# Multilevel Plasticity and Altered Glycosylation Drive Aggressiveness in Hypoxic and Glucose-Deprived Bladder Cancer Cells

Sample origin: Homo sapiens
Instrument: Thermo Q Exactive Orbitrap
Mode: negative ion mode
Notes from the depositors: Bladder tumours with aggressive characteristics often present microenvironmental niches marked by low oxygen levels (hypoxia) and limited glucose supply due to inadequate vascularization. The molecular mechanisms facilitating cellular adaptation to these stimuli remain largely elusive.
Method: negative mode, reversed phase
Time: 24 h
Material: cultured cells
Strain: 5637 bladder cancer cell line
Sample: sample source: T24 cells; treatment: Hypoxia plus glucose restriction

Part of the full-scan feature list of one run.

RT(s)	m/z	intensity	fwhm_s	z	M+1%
97	264.8739	9.2e4	55	-	-
97	242.9174	8.6e4	37	-	-
97	356.8317	7.7e4	46	-	-
97	296.8407	6.3e4	26	-	-
97	341.8185	5.9e4	9	-	-
99	225.0020	3.7e5	24	-	-
99	285.9095	2.2e5	74	-	-
99	252.9973	1.4e5	22	-	-
99	437.8151	1.4e5	84	-	-
99	235.9451	1.1e5	20	-	-
99	252.8303	8.4e4	38	-	-
99	268.8746	7.6e4	16	-	-
99	174.9634	6.9e4	33	-	-
99	333.7931	5.6e4	13	-	-
100	291.8846	5.4e5	42	-	-
100	299.8833	1.0e5	36	-	-
100	357.8398	9.4e4	43	-	-
100	441.7918	7.9e4	32	-	-
100	329.8453	7.1e4	26	-	-
101	257.9138	1.2e5	78	-	-
101	341.8668	8.5e4	28	-	-
101	270.9130	6.4e4	36	-	-
101	148.9424	5.6e4	17	-	-
103	289.8865	1.4e5	78	-	-
103	263.8899	1.4e5	80	-	-
103	178.9856	1.3e5	7	-	-
103	237.9081	9.5e4	41	-	-
103	421.8424	5.8e4	17	-	-
104	232.0596	3.8e5	4	-	-
104	131.0342	2.0e5	9	-	-
104	216.8838	8.0e4	21	-	-
104	240.8301	6.3e4	14	-	-
105	178.9926	2.4e5	12	-	-
105	409.8203	6.3e4	29	-	-
107	306.8601	2.0e5	85	-	-
107	189.8426	7.6e4	21	-	-
107	369.8739	6.9e4	21	-	-
107	244.9986	6.5e4	9	-	-
107	358.9737	6.4e4	20	-	-
108	180.9124	1.6e5	60	-	-
108	187.8518	7.4e4	41	-	-
108	113.9881	6.9e4	18	-	-
108	154.9469	6.1e4	12	-	-
108	208.0982	6.0e4	12	-	-
109	117.0549	1.9e5	42	-	-
109	174.9471	1.3e5	15	-	-
109	311.8343	1.2e5	86	-	-
109	290.8624	7.7e4	26	-	-
111	434.8688	9.9e4	25	-	-
111	372.9026	9.8e4	42	-	-
111	308.8745	8.8e4	29	-	-
111	339.8405	8.3e4	26	-	-
111	218.9639	7.9e4	30	-	-
111	330.8083	7.1e4	11	-	-
111	190.9354	7.0e4	16	-	-
111	214.8694	6.5e4	12	-	-
111	289.9386	6.1e4	9	-	-
112	279.8626	1.5e5	90	-	-
112	342.8247	1.4e5	284	-	-
112	440.8166	8.1e4	25	-	-
112	174.9636	7.7e4	20	-	-
112	424.7847	7.4e4	30	-	-
112	505.8021	6.3e4	9	-	-
112	237.8876	5.8e4	11	-	-
113	317.8230	1.1e5	25	-	-
113	196.9211	8.9e4	28	-	-
113	308.8995	8.6e4	28	-	-
113	321.8735	7.5e4	9	-	-
113	352.8711	6.5e4	21	-	-
115	275.9069	3.3e5	291	-	-
115	146.9479	1.1e5	51	-	-
115	272.8837	7.9e4	16	-	-
115	267.9220	7.8e4	30	-	-
115	324.8805	5.9e4	8	-	-
115	80.9738	5.9e4	9	-	-
116	324.8472	2.1e5	229	-	-
116	226.8624	9.4e4	149	-	-
116	326.8436	9.4e4	37	-	-
116	369.8618	9.2e4	36	-	-
116	396.8389	8.9e4	25	-	-
116	212.9162	8.5e4	25	-	-
116	328.8860	8.0e4	21	-	-
116	242.9084	7.5e4	17	-	-
116	268.8747	7.2e4	5	-	-
116	317.8811	7.1e4	15	-	-
116	128.9588	6.2e4	20	-	-
116	483.8078	5.8e4	9	-	-
118	218.9705	2.2e5	76	-	-
120	344.9819	5.1e5	4	-	-
120	134.9873	5.1e5	199	-	-
120	473.9224	5.0e5	5	-	-
120	334.0102	4.2e5	4	-	-
120	283.0111	3.9e5	4	-	-
120	317.9628	3.9e5	4	-	-
120	255.9921	3.4e5	4	-	-
120	250.0470	3.2e5	4	-	-
120	294.0218	3.2e5	4	-	-
120	341.9688	3.1e5	4	-	-
120	411.9520	3.1e5	4	-	-
120	381.9961	3.0e5	4	-	-
120	319.9597	2.7e5	5	-	-
120	460.8913	2.6e5	4	-	-
120	314.0116	2.5e5	5	-	-
120	395.9791	2.3e5	4	-	-
120	457.9496	2.1e5	4	-	-
120	392.9384	1.6e5	5	-	-
120	335.8920	1.4e5	53	-	-
120	113.9880	9.4e4	14	-	-
120	156.0298	7.5e4	10	-	-
120	173.0452	6.9e4	57	-	-
121	244.9760	4.8e5	5	-	-
121	106.9921	3.9e5	202	-	-
121	233.0252	3.9e5	4	-	-
121	194.9897	1.5e5	137	-	-
121	296.9485	1.0e5	119	-	-
121	267.8753	1.0e5	92	-	-
121	187.0609	9.3e4	10	-	-
121	139.9775	6.8e4	28	-	-
122	178.9660	2.8e5	20	-	-
122	246.9658	2.6e5	36	-	-
122	134.8744	9.6e4	59	-	-
122	127.0393	8.9e4	54	-	-
124	238.8588	9.5e4	82	-	-
124	234.8563	6.6e4	5	-	-
125	357.8396	6.7e4	13	-	-
126	299.8833	9.3e4	20	-	-
126	152.9039	8.1e4	18	-	-
126	213.8754	7.3e4	13	-	-
128	178.9924	2.8e5	17	-	-
128	195.8882	8.1e4	28	-	-
128	367.8358	7.8e4	18	-	-
128	362.8760	6.7e4	39	-	-
128	274.9868	6.3e4	8	-	-
129	189.0767	2.3e5	7	-	-
129	326.8436	8.5e4	36	-	-
129	441.7918	7.6e4	18	-	-
129	101.9239	7.3e4	17	-	-
129	237.9082	6.8e4	9	-	-
130	387.8422	6.4e4	7	-	-
130	154.9469	6.3e4	8	-	-
132	174.9705	1.8e5	11	-	-
132	328.8369	5.6e4	11	-	-
133	326.8530	1.6e5	122	-	-
133	190.9433	1.2e5	24	-	-
133	174.9498	8.9e4	11	-	-
133	375.8448	8.5e4	32	-	-
133	169.0866	7.5e4	21	-	-
133	454.8216	6.3e4	12	-	-
134	174.9440	1.9e5	17	-	-
134	103.0391	1.5e5	21	-	-
134	144.9087	8.5e4	61	-	-
134	264.8826	7.0e4	18	-	-
134	305.9103	6.8e4	9	-	-
134	212.9388	6.5e4	18	-	-
134	241.8785	6.0e4	20	-	-
136	187.8734	3.3e5	21	-	-
136	150.9717	1.5e5	30	-	-
136	214.8623	1.5e5	28	-	-
136	187.8463	1.4e5	29	-	-
136	190.9133	1.2e5	30	-	-
136	146.9278	1.1e5	49	-	-
136	189.8433	9.1e4	26	-	-
136	288.8099	8.2e4	76	-	-
136	268.8748	7.7e4	22	-	-
136	164.9343	7.1e4	16	-	-
136	224.8902	6.9e4	20	-	-
136	145.9303	6.8e4	13	-	-
137	174.9422	2.1e5	29	-	-
137	201.0770	9.9e4	28	-	-
137	164.9567	9.4e4	22	-	-
137	252.9040	6.8e4	22	-	-
138	162.9824	9.5e4	72	-	-
138	187.8770	8.7e4	22	-	-
138	290.8046	6.6e4	18	-	-
138	367.8472	5.6e4	9	-	-
139	289.0728	3.5e5	7	-	-
139	205.9159	7.6e4	17	-	-
139	215.0928	7.1e4	13	-	-
141	99.0078	6.4e4	18	-	-
142	174.9681	2.2e5	49	-	-
142	214.8982	1.6e5	47	-	-
142	324.7920	7.5e4	33	-	-
142	296.8405	7.3e4	26	-	-
142	288.8073	6.8e4	13	-	-
142	120.8980	6.5e4	16	-	-
143	137.0237	2.4e5	37	-	-
143	243.0337	1.3e5	12	-	-
143	152.8945	8.5e4	49	-	-
143	369.8622	7.6e4	32	-	-
145	310.9506	3.4e5	5	-	-
145	294.9781	2.6e5	4	-	-
145	203.0926	1.1e5	12	-	-
145	157.0501	9.9e4	22	-	-
145	217.8781	8.4e4	33	-	-
145	324.8654	6.6e4	16	-	-
146	208.0981	7.7e4	20	-	-
146	177.9662	6.0e4	22	-	-
147	143.0708	3.8e5	46	-	-
147	144.9088	5.8e4	7	-	-
149	173.0452	6.2e4	9	-	-
